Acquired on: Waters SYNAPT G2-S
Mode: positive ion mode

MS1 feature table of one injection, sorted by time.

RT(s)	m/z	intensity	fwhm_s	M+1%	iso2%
617	423.0881	2.3e3	43	-	-
617	822.1113	1.4e3	25	110	-
617	785.3712	1.3e3	26	-	-
617	446.1335	1.3e3	102	-	-
617	842.0386	1.2e3	26	-	-
617	112.0871	1.1e3	51	-	-
617	816.6390	1.0e3	54	-	-
617	111.0919	9.7e2	38	-	-
617	188.1755	9.3e2	35	-	-
621	809.3462	2.3e3	33	96	-
621	793.3722	1.8e3	59	-	-
621	290.1337	1.6e3	16	-	-
621	161.0931	1.4e3	16	-	-
621	324.2000	1.3e3	72	-	-
621	261.1928	1.3e3	38	-	-
621	820.8395	1.2e3	37	-	-
621	282.0506	1.1e3	33	-	-
621	610.8260	1.1e3	21	-	-
621	664.2884	1.0e3	43	-	-
621	321.0568	9.8e2	47	-	-
621	788.6117	9.5e2	35	-	-
621	172.0972	8.6e2	35	-	-
621	368.4224	8.5e2	30	-	-
621	170.1294	8.4e2	56	-	-
624	241.1546	1.4e3	118	-	-
624	625.3319	1.3e3	30	-	-
624	467.2458	1.2e3	30	-	-
624	665.2809	8.6e2	35	-	-
629	146.0925	2.3e3	47	-	-
629	723.5100	1.1e3	96	-	-
629	705.1850	1.0e3	35	-	-
629	738.4210	9.3e2	47	-	-
629	526.1714	8.7e2	30	-	-
633	427.2519	1.9e3	97	-	-
633	160.1332	1.8e3	148	-	-
633	734.3223	1.7e3	56	-	-
633	537.1644	1.3e3	141	-	-
633	476.7767	1.3e3	118	-	-
633	805.3583	1.3e3	35	-	-
633	641.2962	1.1e3	59	-	-
638	327.2000	2.1e3	136	-	-
638	277.1432	2.0e3	42	-	-
638	840.4303	1.7e3	42	-	-
638	512.4131	1.3e3	160	-	-
638	793.8727	1.2e3	51	74	-
638	399.1858	9.7e2	22	-	-
638	688.3766	9.4e2	30	-	-
638	792.3871	8.2e2	38	-	-
642	485.2612	1.4e3	51	-	-
642	752.2318	1.3e3	63	-	-
642	229.1545	1.1e3	30	-	-
642	838.4225	1.1e3	33	-	-
642	200.1389	1.0e3	68	-	-
647	404.2846	2.2e3	26	-	-
647	783.3769	1.6e3	33	-	-
650	400.2163	1.9e3	93	-	-
650	481.2231	1.7e3	33	-	-
650	245.1128	1.6e3	17	-	-
650	667.3382	1.5e3	33	-	-
654	786.5960	2.3e3	42	-	-
654	296.2940	2.3e3	207	-	-
654	371.3256	2.2e3	123	-	-
654	508.7575	2.0e3	131	-	-
654	427.3878	1.6e3	152	-	-
654	159.1136	1.5e3	148	-	-
654	124.0869	1.5e3	198	-	-
654	194.8860	1.4e3	30	-	-
654	265.1394	1.3e3	17	-	-
654	399.3576	1.2e3	122	-	-
654	556.4396	1.2e3	211	-	-
654	178.1438	1.1e3	106	-	-
654	184.1697	1.0e3	42	-	-
654	722.3719	8.5e2	35	-	-
659	787.5996	2.3e3	33	-	-
659	247.0937	2.2e3	21	-	-
659	103.9557	1.9e3	56	-	-
659	230.0961	1.7e3	38	-	-
659	513.2703	1.6e3	51	-	-
659	228.1007	1.4e3	21	-	-
659	192.8883	1.1e3	118	-	-
659	283.1746	1.1e3	56	-	-
659	294.1538	1.1e3	56	-	-
659	407.3359	1.0e3	33	-	-
663	215.1393	2.5e3	14	-	-
663	612.1799	2.4e3	258	-	-
663	159.0763	2.4e3	17	-	-
663	434.7391	1.9e3	51	-	-
663	186.1063	1.8e3	43	-	-
663	743.0546	1.1e3	30	97	-
663	212.2003	9.5e2	35	-	-
668	415.2521	1.4e3	115	-	-
668	721.3671	1.1e3	30	-	-
671	229.1547	1.4e3	33	-	-
671	509.2578	1.4e3	84	-	-
671	814.4225	1.3e3	17	-	-
671	250.0924	1.3e3	26	-	-
671	381.7200	1.3e3	26	-	-
671	290.2065	1.2e3	42	-	-
671	363.1161	1.1e3	16	-	-
676	512.7695	2.2e3	68	-	-
676	275.2074	1.7e3	80	-	-
676	303.2139	1.4e3	21	-	-
676	192.1400	1.3e3	63	-	-
676	837.2225	1.2e3	59	-	-
676	203.1496	9.3e2	35	-	-
680	550.3328	2.1e3	35	-	-
680	705.1816	2.0e3	25	-	-
680	354.1747	1.9e3	93	-	-
680	519.3133	1.7e3	51	74	-
680	513.7713	1.5e3	46	-	-
680	814.6258	1.1e3	46	-	-
680	813.8609	1.1e3	33	-	-
680	141.1388	1.1e3	38	-	-
680	754.3114	1.0e3	25	-	-
680	817.7462	1.0e3	35	-	-
680	446.1347	9.8e2	38	-	-
684	500.2430	2.1e3	127	-	-
689	198.0883	1.9e3	26	-	-
689	811.9904	1.6e3	43	-	-
689	218.1863	1.5e3	38	-	-
689	506.2773	1.5e3	169	-	-
689	251.1657	1.2e3	42	-	-
689	813.2972	1.1e3	38	-	-
689	842.4264	9.8e2	35	-	-
692	266.1229	2.3e3	30	-	-
692	129.1386	2.2e3	89	-	-
692	828.0472	1.5e3	42	-	-
692	306.3058	9.8e2	64	-	-
697	347.1205	1.8e3	42	-	-
697	805.3534	1.7e3	54	-	-
697	750.3841	1.6e3	51	-	-
697	263.0820	1.6e3	30	-	-
697	383.1654	1.5e3	26	-	-
697	762.3841	1.5e3	63	-	-
697	767.3936	1.4e3	54	-	-
697	825.4184	1.1e3	30	-	-
697	191.1647	1.1e3	30	-	-
697	381.2497	8.1e2	26	-	-
701	428.2725	1.3e3	42	-	-
701	257.1969	1.1e3	42	-	-
701	819.4096	1.1e3	30	-	-
706	816.4220	2.3e3	56	-	-
706	451.7372	2.3e3	47	-	-
706	809.7374	1.7e3	77	-	-
706	788.9437	1.7e3	63	75	-
706	706.3870	1.5e3	17	-	-
706	818.6650	1.2e3	21	-	-
706	817.0435	1.2e3	30	-	-
706	303.2383	1.1e3	42	-	-
706	246.1569	1.1e3	46	-	-
710	637.3041	1.8e3	30	-	-
710	445.2591	1.5e3	33	-	-
710	813.1135	1.5e3	42	-	-
710	839.3754	9.3e2	30	-	-
713	746.6291	2.0e3	30	-	-
713	754.3130	1.8e3	26	-	-
713	772.3905	1.7e3	43	-	-
713	816.7335	1.1e3	43	-	-
718	811.7915	2.3e3	35	-	-
718	282.1535	1.9e3	47	-	-
718	272.1548	1.6e3	21	-	-
718	750.3726	1.5e3	54	-	-
718	532.3028	1.3e3	26	-	-
718	427.3882	1.1e3	21	-	-
722	817.4139	2.3e3	68	61	-
722	763.2147	1.5e3	51	-	-
722	139.0867	1.4e3	25	-	-
722	157.0972	1.3e3	21	-	-
722	815.1030	1.1e3	47	-	-
727	306.2163	2.1e3	37	-	-
727	696.5541	1.9e3	85	-	-
727	273.1436	1.9e3	54	-	-
727	233.6358	1.8e3	21	-	-
727	134.0448	1.8e3	22	-	-
727	153.6121	1.7e3	17	-	-
727	334.2103	1.5e3	33	-	-
727	779.4155	1.2e3	26	-	-
731	295.1493	2.3e3	68	-	-
731	824.4253	2.1e3	38	-	-
731	258.1805	1.8e3	38	-	-
731	262.1502	1.7e3	30	-	-
731	754.0597	1.7e3	73	-	-
731	812.8703	1.5e3	43	-	-
731	176.1252	1.4e3	47	-	-
731	272.1712	1.1e3	38	-	-
736	225.1244	2.2e3	51	-	-
736	635.3374	1.6e3	51	-	-
736	815.8667	1.6e3	30	-	-
736	346.2442	1.6e3	47	-	-
736	823.4314	1.4e3	30	-	-
736	476.7777	1.4e3	68	-	-
739	128.0707	2.3e3	43	-	-
739	261.1925	1.8e3	47	-	-
739	171.1128	1.8e3	25	-	-
739	816.3021	1.6e3	54	-	-
739	576.3042	1.5e3	25	-	-
739	814.4296	1.4e3	33	-	-
739	342.1385	1.2e3	51	-	-
743	112.0757	2.3e3	30	-	-
743	814.8567	1.9e3	38	-	-
